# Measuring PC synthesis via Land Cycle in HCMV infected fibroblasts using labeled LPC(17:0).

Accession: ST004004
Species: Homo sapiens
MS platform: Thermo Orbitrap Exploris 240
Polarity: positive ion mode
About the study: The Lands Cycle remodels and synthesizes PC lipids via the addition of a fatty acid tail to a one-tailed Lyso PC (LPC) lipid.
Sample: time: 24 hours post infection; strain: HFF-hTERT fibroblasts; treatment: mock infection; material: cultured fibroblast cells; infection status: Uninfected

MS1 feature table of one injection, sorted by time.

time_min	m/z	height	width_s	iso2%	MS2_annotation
7.63	771.5642	1.9e6	5	-
7.63	627.5349	1.6e6	3	-
7.63	830.6396	1.3e6	7	-
7.64	842.5912	1.6e6	16	-	PS 40:3, C46H84NO10P [M+H]+
7.65	718.5744	2.8e7	8	-	C40H80NO7P [M+H]+
7.65	790.5345	5.7e6	6	-
7.65	860.6165	3.5e6	8	-
7.65	820.6206	3.2e6	8	13	PC O-40:6, C48H86NO7P [M+H]+
7.65	676.5272	2.0e6	5	-	C37H74NO7P [M+H]+
7.66	739.5470	1.7e6	9	-
7.66	740.5548	1.3e6	7	-
7.66	782.6045	1.2e6	10	-
7.69	809.6526	5.2e6	9	19
7.69	824.6161	4.8e6	11	-	C47H87NO8P+
7.69	722.5968	2.9e6	8	-
7.69	534.5241	1.4e6	4	-
7.70	794.5691	8.5e6	5	-
7.70	757.5567	1.2e6	7	-
7.71	816.5485	1.3e6	4	-
7.71	754.5360	1.2e6	5	-
7.73	774.6006	7.6e7	10	13
7.73	720.5901	2.7e7	9	-	C40H83NO7P+
7.73	836.6162	2.6e7	9	-
7.73	726.5433	1.8e7	4	-
7.73	764.6397	1.1e7	4	14
7.73	1108.7715	4.3e6	4	21
7.73	537.5352	4.0e6	5	6
7.73	748.5256	3.1e6	5	-
7.73	825.6195	2.9e6	11	-
7.73	1130.7530	2.7e6	4	29
7.73	797.6527	2.4e6	7	17	C46H90N2O6P+
7.74	702.5432	3.9e7	6	11	C39H76NO7P [M+H]+
7.74	724.5252	5.8e6	6	-	C39H76NO7P [M+Na]+
7.74	761.6422	1.5e6	6	-
7.76	610.1841	1.4e6	6	40
7.77	759.6373	1.1e7	6	-	C43H88N2O6P+
7.78	812.6161	7.6e7	17	-	C46H86NO8P [M+H]+
7.78	744.5901	2.5e7	7	-
7.78	1134.7868	1.9e7	4	25
7.78	614.5353	1.4e7	4	10	C36H68O6 [M+NH4]+
7.78	1156.7685	1.1e7	5	28
7.78	698.6293	9.8e6	5	8
7.78	862.6318	3.3e6	12	-	C50H89NO8P+
7.78	684.6136	1.8e6	4	-
7.78	453.3937	1.5e6	5	-
7.78	1151.8123	1.4e6	4	29
7.78	766.5724	1.2e6	7	-
7.79	746.6056	7.0e7	9	-
7.79	800.6161	2.7e7	9	14
7.79	619.4907	1.6e6	5	-
7.82	747.6091	3.3e7	9	5
7.82	785.6530	3.2e7	9	-	C45H90N2O6P+
7.82	770.6051	7.9e6	13	-
7.82	807.6348	2.4e6	7	-	C45H89N2NaO6P+
7.82	720.5540	2.2e6	5	10	C39H79NO8P+
7.84	750.5409	3.0e6	5	-	C41H78NNaO7P+
7.85	762.6005	7.7e7	7	12	C42H84NO8P [M+H]+
7.85	728.5589	1.4e7	7	12
7.85	776.5591	1.3e7	5	-	C45H79NO7P+
7.85	798.5407	2.8e6	4	22
7.89	752.5589	3.1e7	5	-	C43H79NO7P+
7.89	670.5979	1.9e7	5	8
7.89	397.3313	8.2e6	5	-
7.89	656.5826	4.2e6	5	8
7.89	771.6088	3.8e6	10	-
7.89	774.5409	3.5e6	9	-
7.89	591.4593	3.2e6	5	-
7.89	628.5509	2.2e6	5	18
7.89	369.2999	2.1e6	7	-
7.89	740.5593	1.9e6	10	-
7.90	586.5040	3.6e7	4	9
7.90	770.5696	2.9e7	4	-
7.90	838.6318	2.1e7	9	-
7.90	772.6214	1.6e7	8	13	PC O-36:2, C44H86NO7P [M+H]+
7.90	796.6210	1.3e7	10	-
7.90	425.3624	7.6e6	5	7
7.90	792.5499	2.5e6	6	-	C43H80NNaO8P+
7.90	734.6049	1.5e6	10	-
7.90	821.6242	1.3e6	9	-
7.90	1498.1207	1.3e6	4	-
7.91	1361.8643	1.9e6	6	-
7.92	1516.1277	2.0e6	4	47
7.92	1339.8819	1.9e6	4	36
7.92	1540.1725	1.2e6	5	59
7.93	788.6160	7.1e8	7	14	C44H87NO8P+
7.93	746.5695	8.4e7	5	12
7.93	811.6684	6.5e7	7	17	SM 42:3;O2, C47H91N2O6P [M+H]+
7.93	768.5515	7.1e6	7	-
7.93	548.5399	3.7e6	4	-	C36H70NO2+
7.93	1534.1768	3.4e6	4	51
7.93	1576.2254	3.3e6	5	50
7.93	840.6384	3.3e6	9	-
7.93	1492.1307	3.0e6	4	61
7.93	566.5506	2.6e6	4	-	Cer 36:1;O2, C36H71NO3 [M+H]+
7.93	761.6513	2.1e6	7	-	C43H90N2O6P+
7.93	605.5501	2.1e6	6	-	C39H73O4+
7.93	946.7184	1.6e6	6	-
7.93	1514.1138	1.3e6	4	-
7.93	1538.1155	1.2e6	5	-
7.93	1122.7864	1.2e6	6	-
7.94	1362.8684	1.5e6	6	-
7.94	822.6339	1.2e6	14	-
7.96	609.5930	2.2e6	5	-	C38H77N2O3+
7.98	810.5984	2.3e7	9	-	C44H86NNaO8P+
7.98	972.7340	9.2e6	3	21	Hex2Cer 42:2;O2, C54H101NO13 [M+H]+
7.98	778.5746	9.1e6	4	10
7.98	796.5846	8.4e6	5	-
7.98	787.6688	7.0e6	6	-
7.98	776.6162	4.7e6	4	16	PC 35:0, C43H86NO8P [M+H]+
7.98	773.5886	4.2e6	9	-
7.98	826.6318	3.8e6	14	19	C47H89NO8P+
7.98	773.6535	2.9e6	5	16	C44H90N2O6P+
7.98	833.6504	2.9e6	11	-	C47H91N2O6P [M+Na]+
7.98	716.5591	2.0e6	9	-	C40H78NO7P [M+H]+
7.98	878.5848	1.7e6	7	-
7.98	662.6078	1.5e6	4	-
7.98	811.0999	1.4e6	4	-
7.98	523.4717	1.3e6	3	-
7.98	888.6474	1.3e6	10	-
7.98	800.5568	1.3e6	6	-	C45H80NNaO7P+
7.98	801.5589	1.2e6	4	-
7.99	994.7159	3.5e6	5	-
8.03	794.5670	2.1e6	9	-	C43H82NNaO8P+
8.04	814.6316	7.2e7	9	15
8.04	799.6685	2.3e7	6	14	C46H92N2O6P+
8.04	772.5851	7.8e6	9	-
8.04	821.6510	2.3e6	7	-
8.04	760.6196	1.3e6	12	-
8.08	754.5747	7.4e6	11	-	C43H80NO7P [M+H]+
8.10	668.6189	2.4e6	6	-
8.10	776.5570	2.3e6	11	-
8.10	837.6845	2.3e6	8	-
8.10	584.5248	2.3e6	6	7	DG 32:1, C35H66O5 [M+NH4]+
8.10	589.4803	1.4e6	6	-
8.14	864.6477	2.6e6	14	-	C50H91NO8P+
8.14	684.2030	2.4e6	7	47
8.15	1136.8026	9.9e6	4	24
8.15	1158.7843	7.2e6	4	27
8.19	780.5907	2.4e6	10	-	C45H82NO7P [M+H]+
8.19	825.6847	1.5e6	8	19
8.20	663.4536	5.0e7	4	11
8.20	764.5743	3.1e7	4	14
8.20	680.4802	1.3e7	4	11
8.20	750.5588	1.0e7	4	27
8.20	730.5745	8.6e6	5	13	C41H81NO7P+
8.20	802.6321	6.2e6	9	16	PC 37:1, C45H88NO8P [M+H]+
8.20	685.4356	3.2e6	4	12
8.20	722.5275	3.2e6	4	13
8.20	736.5430	1.5e6	4	-
8.20	707.4910	1.3e6	4	-
8.20	1162.8190	1.3e6	4	26
8.21	1342.9274	1.3e6	2	45
8.21	790.6776	1.3e6	6	-
8.22	809.6507	4.2e6	6	-
8.23	565.5666	3.8e6	4	7
8.23	784.6660	2.6e6	4	14	HexCer 40:1;O2, C46H89NO8 [M+H]+
8.23	806.6484	1.6e6	5	18
8.24	787.6688	4.9e7	6	14
8.24	840.6477	9.2e6	11	14
8.24	748.6215	4.8e6	7	13
8.24	610.5405	3.2e6	8	13
8.24	798.6368	2.7e6	13	-
8.24	694.6343	2.3e6	9	11
8.24	801.6844	2.2e6	6	12
8.24	575.5033	2.0e6	7	14
8.24	615.4959	1.6e6	9	-
8.24	824.6523	1.3e6	19	-	PC O-40:4, C48H90NO7P [M+H]+
8.25	813.6842	2.3e8	7	15	SM 42:2;O2, C47H93N2O6P [M+H]+
8.25	828.6477	2.2e6	9	19
8.26	798.6009	5.5e6	6	-
8.26	820.5825	1.4e6	6	-	C45H84NNaO8P+
8.28	835.6662	2.3e7	7	15	C47H93N2NaO6P+
8.28	836.1684	1.8e6	6	-
8.29	810.6822	8.6e6	4	13	HexCer 42:2;O2, C48H91NO8 [M+H]+
8.29	832.6632	5.0e6	4	14
8.29	774.6371	4.1e6	8	12
8.29	756.5900	1.8e6	8	16
8.29	903.6537	1.7e6	9	-
8.29	839.6790	1.3e6	6	-
8.29	911.8027	1.3e6	4	22
8.35	866.6632	3.9e6	10	18
8.35	774.6011	2.3e6	6	-
8.36	974.7500	4.1e6	4	22	Hex2Cer 42:1;O2, C54H103NO13 [M+H]+
8.36	996.7318	2.7e6	4	22
8.40	636.5562	4.9e6	6	10	C39H74NO5+
8.40	720.6502	3.2e6	6	15
8.40	425.3626	3.1e6	6	5	C26H49O4+
8.40	641.5116	2.8e6	5	10	C39H70NaO5+
8.40	601.5191	2.4e6	4	9
8.41	614.5354	2.0e7	4	8	C36H68O6 [M+NH4]+
8.41	698.6294	1.7e7	4	13
8.41	816.6480	8.4e6	9	14
8.41	839.7005	4.3e6	7	18
8.41	619.4908	3.8e6	5	10
8.41	684.6138	3.7e6	5	11
8.41	789.6843	3.3e6	7	12	C45H93N2O6P [M+H]+
8.41	656.5825	2.2e6	4	8
8.43	453.3938	2.3e6	6	4	C28H53O4+
8.43	637.6240	1.6e6	4	11	C40H81N2O3+
8.44	726.6608	4.6e6	6	13
8.44	800.6167	2.1e6	6	-
8.45	642.5662	5.9e6	6	9	C38H76NO6+
8.47	816.7023	6.1e6	7	6
8.47	801.6845	5.8e6	7	14
8.47	586.5405	2.8e6	5	8	DG 32:0, C35H68O5 [M+NH4]+
8.48	591.4959	3.0e6	5	7
8.48	602.5871	1.8e6	6	10
8.48	620.5978	1.7e6	6	10
8.49	551.5033	3.5e6	5	8	C35H67O4+
8.49	670.6345	3.1e6	5	12
8.50	842.6634	4.6e6	11	16	C48H93NO8P+
8.50	827.7001	3.2e6	8	15
8.52	662.6083	1.6e6	5	13	C42H80NO4+
8.53	758.2221	2.3e6	6	51
8.53	782.6060	1.4e6	6	15	C45H85NO7P+
8.56	612.5562	6.7e6	6	10	DG 34:1, C37H70O5 [M+NH4]+
8.59	617.5115	5.6e6	6	9
8.60	577.5190	5.5e6	6	9	C37H69O4+
8.60	696.6502	5.5e6	6	12
8.60	646.6134	5.2e6	4	10	C42H79NO3 [M+H]+
8.60	628.6026	3.8e6	5	12	C42H78NO2+
8.60	668.5959	2.1e6	4	-
8.62	747.7341	1.6e6	4	15
8.66	868.6791	2.3e6	9	15	PC 42:3, C50H94NO8P [M+H]+
8.67	812.6978	6.3e6	4	10	HexCer 42:1;O2, C48H93NO8 [M+H]+
8.67	834.6793	5.9e6	4	14
8.69	837.6820	6.6e6	7	13
8.70	815.7000	4.8e7	7	15
8.70	638.5718	9.5e6	6	11	DG 36:2, C39H72O5 [M+NH4]+
8.70	723.6692	4.0e6	6	5
8.70	634.6133	1.8e6	4	11	Cer 41:2;O2, C41H79NO3 [M+H]+
8.70	616.6026	1.5e6	5	13	C41H78NO2+
8.70	339.2894	1.4e6	7	5	C21H39O3+
8.71	643.5272	5.8e6	6	9
8.72	603.5345	7.3e6	4	10	C39H71O4+
8.72	593.5979	1.2e6	4	-	C38H77N2O2+
8.73	722.6658	7.8e6	6	-
8.73	841.7160	6.8e6	7	17
8.73	708.6503	1.3e6	6	-
8.73	813.6839	1.3e6	12	-	SM 42:2;O2, C47H93N2O6P [M+H]+
8.88	604.6028	5.6e6	4	10	C40H78NO2+
8.88	622.6134	4.2e6	4	11	Cer 40:1;O2, C40H79NO3 [M+H]+
8.88	644.5952	2.3e6	4	10
8.88	844.6791	1.5e6	9	-
8.88	723.7340	1.5e6	4	11
8.89	726.6608	6.7e6	6	13
8.89	647.5221	2.1e6	6	10
8.89	712.6452	1.4e6	6	9
8.91	642.5667	9.3e6	6	9
8.91	832.2406	1.6e6	5	65
8.93	648.6287	2.2e7	4	12	Cer 42:2;O2, C42H81NO3 [M+H]+
8.93	630.6182	1.8e7	4	12	C42H80NO2+
8.93	670.6118	8.3e6	4	12
8.93	749.7495	7.4e6	4	13
8.93	735.7339	1.5e6	4	14
8.93	775.7463	1.4e6	4	11
8.96	614.5717	9.8e6	4	9
8.96	341.3050	1.5e6	4	-	C21H41O3+
8.97	579.5345	2.3e7	4	8	C37H71O4+
8.97	619.5270	1.2e7	4	9
8.97	698.6656	1.1e7	4	12	C43H88NO5+
8.97	870.6946	2.7e6	9	15	C50H96NO8P [M+H]+
8.97	684.6501	1.8e6	4	12
8.97	1216.0658	1.4e6	3	40
8.97	656.6185	1.3e6	4	-
9.05	640.5876	2.9e6	6	10	DG 36:1, C39H74O5 [M+NH4]+
9.05	724.6816	1.8e6	6	14
9.06	645.5429	2.0e6	6	9
9.08	670.5975	3.1e6	6	10
9.08	754.6923	2.0e6	6	12	C46H92NO6+
9.08	605.5504	1.7e6	5	9	C39H73O4+
9.09	650.6448	2.2e6	4	11	C42H84NO3+
9.11	618.6185	1.2e6	4	10	C41H80NO2+
9.34	650.6445	1.1e7	4	11	Cer 42:1;O2, C42H83NO3 [M+H]+
9.34	632.6339	1.0e7	4	12	C42H82NO2+
9.34	672.6265	5.4e6	4	12
9.34	751.7652	3.8e6	5	15
9.37	676.6604	1.7e6	4	13
9.41	670.5978	6.9e6	6	10	C40H80NO6+
9.41	754.6919	4.6e6	6	14	C46H92NO6+
9.43	607.5655	8.2e7	4	9	C39H75O4+
9.43	726.6968	3.7e7	4	13
9.43	642.6028	3.6e7	4	11	C39H80NO5+
9.43	647.5582	2.6e7	5	10
9.43	1272.1278	1.1e7	3	39
9.43	341.3050	8.9e6	4	3	C21H41O3+
9.43	712.6812	6.3e6	4	12
9.43	684.6499	4.0e6	4	11
9.43	1267.1724	3.0e6	3	36
9.43	698.6654	1.7e6	4	8
9.43	715.5461	1.5e6	4	15
9.43	872.7101	1.5e6	9	11
9.43	898.7257	1.5e6	8	21
9.43	625.5764	1.3e6	4	10
9.43	663.5324	1.3e6	4	11
9.43	770.7040	1.2e6	4	13
9.64	698.6296	2.3e6	6	11	C42H84NO6+
9.64	782.7236	1.7e6	4	14
9.67	647.4589	1.6e6	5	11
9.88	698.6295	3.5e6	6	12	C42H84NO6+
9.88	782.7235	2.6e6	6	15	C48H96NO6+
9.96	647.4588	4.7e6	4	11
10.36	726.6609	1.6e6	6	12	C44H88NO6+
11.16	818.7234	1.3e6	7	18
11.25	894.7545	1.4e6	5	-
11.29	880.7177	2.6e6	4	23
11.29	844.7389	1.6e6	8	20	TG 50:4, C53H94O6 [M+NH4]+
11.30	964.8106	1.6e6	4	27
11.31	928.8326	1.3e6	8	24
11.40	794.7233	1.9e6	5	15
11.40	878.8170	1.6e6	4	21	C55H108NO6+
11.45	870.7545	2.1e6	8	-	TG 52:5, C55H96O6 [M+NH4]+
11.45	954.8481	1.3e6	9	-
11.49	820.7389	9.2e6	6	16
11.49	904.8325	6.5e6	5	20	C57H110NO6+
11.49	825.6942	2.7e6	6	17	C51H94O6 [M+Na]+
11.49	890.8169	1.3e6	5	-
11.52	896.7700	6.7e6	6	20	TG 54:6, C57H98O6 [M+NH4]+
11.52	980.8636	4.3e6	6	25
11.52	901.7253	1.7e6	6	22
11.61	846.7545	2.2e7	6	19
11.61	888.8013	1.2e6	6	-
11.62	930.8482	1.1e7	6	24
11.62	851.7097	5.7e6	6	18
11.62	916.8325	2.2e6	6	-
11.73	872.7701	3.7e7	5	19
11.73	956.8637	2.2e7	4	22
11.73	877.7253	8.1e6	6	20
11.73	942.8482	4.5e6	4	24
11.73	914.8168	2.3e6	5	-
11.73	880.8324	1.6e6	4	24
11.74	796.7388	2.3e6	4	16	TG 46:0, C49H94O6 [M+NH4]+
11.80	714.6183	8.0e6	4	15	CE 22:6, C49H76O2 [M+NH4]+
11.80	798.7123	5.6e6	4	20
11.80	719.5736	3.1e6	4	15
11.84	822.7544	1.4e7	5	16
11.84	906.8481	6.8e6	6	22
11.84	827.7097	2.9e6	5	16
11.84	903.7409	2.8e6	6	19
11.84	860.7700	1.3e6	7	-	TG 51:3, C54H98O6 [M+NH4]+
11.86	898.7856	1.3e7	6	21	TG 54:5, C57H100O6 [M+NH4]+
11.86	982.8793	6.3e6	6	29
11.86	892.8324	1.6e6	6	29
11.86	968.8635	1.5e6	7	-
11.87	369.3516	4.3e6	6	-
11.87	645.5580	3.2e6	4	11
11.87	724.6966	2.4e6	4	13
11.87	640.6026	2.1e6	4	13
11.90	774.7123	1.4e6	4	-
11.91	848.7701	1.0e8	6	19	TG 50:2, C53H98O6 [M+NH4]+
11.91	932.8637	5.2e7	6	23
11.91	918.8482	1.3e7	5	25
11.91	890.8169	6.2e6	6	-
11.91	904.8321	2.7e6	6	-
11.91	690.6183	2.4e6	5	-
11.91	1679.5065	1.2e6	3	76
11.92	853.7252	1.3e7	6	18	C53H98O6 [M+Na]+
11.95	922.7854	2.0e6	5	-
11.95	869.6991	1.4e6	6	-
11.98	800.7280	1.7e6	4	22
11.99	716.6339	4.1e6	4	13	CE 22:5, C49H78O2 [M+NH4]+
12.00	666.6182	4.9e6	6	13
12.00	750.7122	2.6e6	4	17
12.00	671.5737	2.5e6	4	13
12.04	896.7176	1.5e6	6	-
12.04	947.7288	1.4e6	6	34
12.05	874.7856	3.2e8	4	20
12.05	958.8792	9.7e7	4	24
12.05	944.8636	2.4e7	3	25
12.05	879.7406	1.9e7	7	21
12.05	916.8323	1.1e7	4	-
12.05	1731.5364	5.5e6	3	60
12.05	930.8477	4.8e6	4	-
12.05	1736.4905	3.2e6	3	66
12.05	836.7697	2.1e6	5	15	TG 49:1, C52H98O6 [M+NH4]+
12.05	575.5030	1.2e6	4	-
12.08	895.7149	1.6e6	8	-
12.09	924.8011	2.3e6	8	-
12.15	900.8012	5.2e7	5	21
12.15	984.8948	2.5e7	5	26
12.15	905.7564	9.4e6	6	21
12.15	862.7857	4.4e6	6	19
12.15	942.8480	2.8e6	6	-
12.16	970.8793	5.9e6	5	-
12.16	947.8822	1.7e6	6	7
12.16	927.8120	1.4e6	6	27
12.17	824.7701	7.9e6	5	17
12.17	908.8637	5.0e6	5	22
12.19	829.7255	1.7e6	5	17
12.24	972.8942	1.7e6	4	21
12.24	692.6339	1.5e6	5	-
12.24	776.7279	1.4e6	4	21
12.25	934.8793	3.4e7	5	23
12.25	920.8636	7.9e6	5	22
12.25	892.8325	3.9e6	5	-
12.25	888.8013	2.9e6	6	-
12.25	906.8479	1.5e6	5	-
12.27	850.7856	7.8e7	5	19
12.27	855.7409	9.3e6	6	20
12.28	647.5735	2.8e6	5	11
